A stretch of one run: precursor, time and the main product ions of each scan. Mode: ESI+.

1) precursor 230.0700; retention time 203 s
105.033 / 100; 108.044 / 24; 145.011 / 22; 150.051 / 23; 150.069 / 78; 152.115 / 23; 159.968 / 22; 178.999 / 31; 181.049 / 25; 189.079 / 25; 193.131 / 24; 196.980 / 24; 211.138 / 22; 215.021 / 52

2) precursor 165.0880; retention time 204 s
91.060 / 10; 105.034 / 100; 118.992 / 15; 145.019 / 34; 149.082 / 9; 163.009 / 8; 163.031 / 18

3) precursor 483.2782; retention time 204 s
89.059 / 78; 133.087 / 55; 177.112 / 100; 183.079 / 17; 215.000 / 18; 230.925 / 18; 233.083 / 35; 277.181 / 18; 283.175 / 45; 285.063 / 28; 365.122 / 24; 383.138 / 20; 462.305 / 17; 481.251 / 29

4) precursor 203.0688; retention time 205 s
105.040 / 42; 159.113 / 50; 160.982 / 88; 173.052 / 54; 179.009 / 49; 191.046 / 31; 192.075 / 100; 195.047 / 72; 196.976 / 12

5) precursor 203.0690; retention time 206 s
105.018 / 5; 142.091 / 9; 152.073 / 9; 160.137 / 9; 161.094 / 7; 163.037 / 17; 178.969 / 11; 178.997 / 12; 187.082 / 8; 203.065 / 100

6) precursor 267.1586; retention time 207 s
115.854 / 91; 137.100 / 55; 152.084 / 63; 175.070 / 55; 180.105 / 90; 181.060 / 62; 185.137 / 52; 205.137 / 87; 206.074 / 100; 231.118 / 77; 249.104 / 49; 263.070 / 53; 265.120 / 49; 265.146 / 72

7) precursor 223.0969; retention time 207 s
99.081 / 100; 105.034 / 79; 109.048 / 44; 137.061 / 49; 144.970 / 38; 163.112 / 82; 163.145 / 65; 179.110 / 88; 181.075 / 69; 183.063 / 62; 195.139 / 67; 204.144 / 47; 205.132 / 74; 220.057 / 100

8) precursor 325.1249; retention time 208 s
95.055 / 21; 123.122 / 17; 157.108 / 18; 161.099 / 22; 203.142 / 17; 225.135 / 16; 243.108 / 19; 266.261 / 16; 271.179 / 20; 273.052 / 18; 323.071 / 27; 323.144 / 100; 323.189 / 49; 325.126 / 96

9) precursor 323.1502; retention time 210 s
123.083 / 27; 129.093 / 16; 137.027 / 14; 149.138 / 13; 151.077 / 15; 187.104 / 15; 205.190 / 12; 223.093 / 20; 267.150 / 12; 289.176 / 15; 305.181 / 20; 307.164 / 16; 321.163 / 20; 323.149 / 100

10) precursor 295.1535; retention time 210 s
105.038 / 17; 141.059 / 12; 163.074 / 8; 179.013 / 10; 180.075 / 11; 195.088 / 11; 199.096 / 9; 209.114 / 8; 237.229 / 8; 249.142 / 10; 279.218 / 10; 293.140 / 18; 293.198 / 16; 295.153 / 100

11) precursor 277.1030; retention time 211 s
106.041 / 12; 139.072 / 8; 163.074 / 10; 170.109 / 8; 193.067 / 10; 197.025 / 13; 215.021 / 8; 223.053 / 10; 239.110 / 8; 259.109 / 9; 260.112 / 14; 261.137 / 8; 261.191 / 8; 277.105 / 100

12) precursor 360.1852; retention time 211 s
126.967 / 12; 133.087 / 13; 141.130 / 13; 163.075 / 100; 164.063 / 18; 164.078 / 17; 167.073 / 12; 169.091 / 20; 225.048 / 14; 230.074 / 12; 269.171 / 12; 281.127 / 13; 288.018 / 14; 315.170 / 15

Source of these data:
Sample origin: Homo sapiens
Acquired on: maXis
Study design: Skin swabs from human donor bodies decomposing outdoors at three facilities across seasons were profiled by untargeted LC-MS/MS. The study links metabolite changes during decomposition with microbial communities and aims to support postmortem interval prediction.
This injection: treatment: decomposition of donor body outdoors; clinical group: deceased; extract: 80% methanol; method: reverse phase C18, positive ESI, maXis II; material: skin swab
Dataset: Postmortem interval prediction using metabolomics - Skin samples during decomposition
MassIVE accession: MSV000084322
